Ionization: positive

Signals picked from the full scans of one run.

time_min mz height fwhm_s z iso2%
2.64 128.952 4.7e1 5 - -
2.65 384.115 8.5e1 3 - -
2.67 130.968 6.1e1 41 - -
2.71 220.120 2.2e2 3 - -
2.73 219.134 8.9e1 3 - -
2.75 128.957 5.8e1 6 - -
2.77 113.966 5.1e1 17 - -
2.78 404.154 5.5e1 4 - -
2.83 130.969 6.2e1 15 - -
2.85 219.052 9.4e1 3 - -
2.90 128.954 5.2e1 36 - -
2.93 474.178 2.7e2 3 - -
2.98 186.958 4.6e1 16 - -
3.01 130.971 5.7e1 6 - -
3.03 113.966 5.8e1 19 - -
3.06 501.130 7.5e1 3 - -
3.10 158.963 1.3e2 5 1 -
3.11 229.157 4.7e1 5 - -
3.15 448.199 2.7e2 3 - -
3.17 186.958 4.3e1 4 - -
3.20 188.070 4.9e2 3 1 -
3.20 141.962 4.8e1 12 - -
3.26 561.245 1.0e2 3 - -
3.30 113.965 5.7e1 8 - -
3.34 186.960 4.7e1 10 - -
3.35 231.172 8.1e1 4 - -
3.43 113.966 6.6e1 36 - -
3.53 141.962 4.3e1 13 - -
3.55 130.969 6.3e1 57 - -
3.60 581.149 3.0e3 3 1 9
3.60 693.081 8.6e1 3 1 13
3.60 613.146 7.4e1 3 - -
3.60 580.143 7.1e1 4 - -
3.60 608.110 4.7e1 3 - -
3.61 579.125 4.2e1 3 - -
3.64 177.056 4.5e1 3 - -
3.79 635.082 6.7e1 7 - -
3.80 582.156 2.8e3 3 1 6
3.80 1161.299 2.0e2 2 - -
3.80 613.146 1.9e2 4 - -
3.80 580.148 1.8e2 3 - -
3.80 579.141 1.3e2 3 - -
3.80 680.071 8.8e1 4 1 -
3.80 634.070 8.7e1 4 - -
3.80 607.611 8.6e1 4 - -
3.80 1216.223 6.3e1 3 - -
3.80 597.154 6.2e1 3 1 -
3.80 608.605 6.1e1 3 - -
3.80 603.135 5.6e1 4 - -
3.80 1217.206 4.5e1 3 - -
3.80 406.170 4.3e1 4 1 -
3.80 1163.312 4.2e1 2 - -
3.81 563.137 1.1e2 3 1 -
3.81 1214.208 8.9e1 5 - -
3.85 128.954 5.3e1 21 - -
3.86 581.149 3.3e3 4 - -
3.86 563.140 6.4e1 3 - -
3.88 565.153 2.9e3 3 1 10
3.88 547.141 6.7e1 3 - -
3.90 723.093 6.2e1 3 - -
3.92 611.157 5.2e3 3 1 10
3.92 664.075 1.7e2 4 - -
3.92 665.074 1.3e2 3 1 -
3.92 449.112 1.2e2 2 - -
3.92 610.156 1.1e2 4 - -
3.92 643.152 9.6e1 3 1 -
3.93 515.143 5.8e1 3 - -
3.93 609.146 5.3e1 3 - -
3.97 727.213 1.0e2 3 - -
4.01 337.060 4.9e1 5 - -
4.02 130.971 4.9e1 4 - -
4.03 652.809 4.3e1 3 - -
4.05 618.075 1.1e2 3 1 -
4.05 664.076 9.7e1 4 1 -
4.06 566.160 3.4e3 3 1 7
4.06 547.146 2.1e2 3 - -
4.06 587.140 7.0e1 3 - -
4.06 1184.216 6.1e1 2 - -
4.06 569.188 4.0e1 4 - -
4.07 618.065 8.0e1 5 - -
4.08 957.128 1.0e2 4 - -
4.08 727.213 5.0e1 4 - -
4.08 340.074 4.9e2 2 1 -
4.08 730.044 1.6e2 3 - -
4.08 437.996 1.2e2 3 - -
4.09 434.023 7.2e1 3 - -
4.12 449.108 1.1e3 3 1 -
4.12 611.167 8.2e1 6 - -
4.12 448.105 5.3e1 3 - -
4.16 565.152 3.9e3 4 1 9
4.16 664.075 5.3e1 4 - -
4.19 181.052 5.4e1 3 - -
4.21 595.167 1.0e3 3 1 -
4.26 236.183 3.2e2 3 - -
4.29 596.172 1.9e3 3 1 -
4.29 597.173 5.5e2 4 - -
4.29 649.085 1.4e2 3 - -
4.29 617.157 6.5e1 4 - -
4.34 480.224 2.8e2 3 - -
4.35 186.960 4.1e1 5 - -
